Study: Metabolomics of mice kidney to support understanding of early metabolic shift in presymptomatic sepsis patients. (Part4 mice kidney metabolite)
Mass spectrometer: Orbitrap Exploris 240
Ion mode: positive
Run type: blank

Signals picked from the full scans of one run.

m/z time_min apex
131.070 12.79 7.2e4
143.070 12.79 6.7e4
215.070 12.79 6.6e4
106.086 12.79 6.1e4
230.890 12.79 5.7e4
267.231 12.79 5.0e4
87.085 12.80 1.2e5
193.970 12.80 6.4e4
684.203 12.80 6.2e4
285.221 12.81 1.0e5
625.588 12.81 7.5e4
153.127 12.81 6.7e4
331.889 12.81 6.3e4
93.070 12.81 6.2e4
337.932 12.81 6.0e4
369.240 12.81 5.8e4
631.894 12.81 5.1e4
540.447 12.82 4.3e5
127.075 12.82 7.0e4
448.350 12.82 6.7e4
538.539 12.82 6.3e4
291.195 12.82 6.1e4
268.227 12.82 5.4e4
175.036 12.82 5.1e4
237.221 12.83 6.6e4
614.484 12.83 6.2e4
210.110 12.83 6.1e4
422.804 12.83 5.8e4
440.268 12.83 5.7e4
571.430 12.83 5.3e4
549.507 12.84 8.8e4
522.598 12.84 6.8e4
695.500 12.84 6.7e4
267.268 12.84 6.3e4
103.050 12.84 6.2e4
184.133 12.84 6.0e4
700.428 12.84 4.9e4
467.301 12.86 6.0e4
361.222 12.86 5.5e4
445.120 12.87 1.4e5
189.112 12.87 8.1e4
393.298 12.87 7.4e4
521.773 12.87 5.1e4
496.421 12.88 4.1e5
149.961 12.88 7.4e4
193.159 12.88 5.9e4
87.078 12.89 2.4e5
494.173 12.89 1.0e5
477.301 12.89 8.4e4
446.801 12.89 7.4e4
80.948 12.89 5.3e4
190.988 12.89 5.3e4
637.469 12.90 6.6e4
150.112 12.90 5.9e4
320.921 12.90 5.1e4
579.362 12.91 9.4e4
187.096 12.91 6.6e4
653.406 12.91 6.4e4
177.956 12.91 6.1e4
67.054 12.92 7.2e4
452.395 12.93 3.3e5
304.261 12.93 3.2e5
408.369 12.93 1.6e5
163.075 12.93 6.9e4
199.133 12.93 6.9e4
237.185 12.93 6.2e4
75.100 12.93 5.2e4
557.348 12.94 1.0e5
469.296 12.94 9.2e4
391.342 12.94 7.0e4
213.185 12.94 7.0e4
185.154 12.94 6.9e4
265.253 12.94 6.6e4
380.337 12.94 6.2e4
187.133 12.95 5.7e4
470.812 12.95 5.5e4
215.126 12.97 6.0e4
168.102 12.97 5.9e4
215.070 12.97 5.4e4
155.047 12.97 5.4e4
98.079 12.98 8.5e4
294.866 12.98 7.5e4
119.085 12.98 7.1e4
511.328 12.98 7.0e4
257.267 12.98 6.8e4
313.310 12.98 6.4e4
141.001 12.98 5.6e4
513.322 12.99 1.2e5
609.380 12.99 1.0e5
154.123 12.99 7.3e4
684.203 12.99 6.2e4
97.101 13.00 8.4e4
629.503 13.00 8.0e4
289.274 13.00 7.5e4
388.323 13.00 7.0e4
595.373 13.00 6.3e4
239.237 13.01 2.3e5
631.393 13.01 9.9e4
127.112 13.01 7.3e4
804.490 13.01 6.9e4
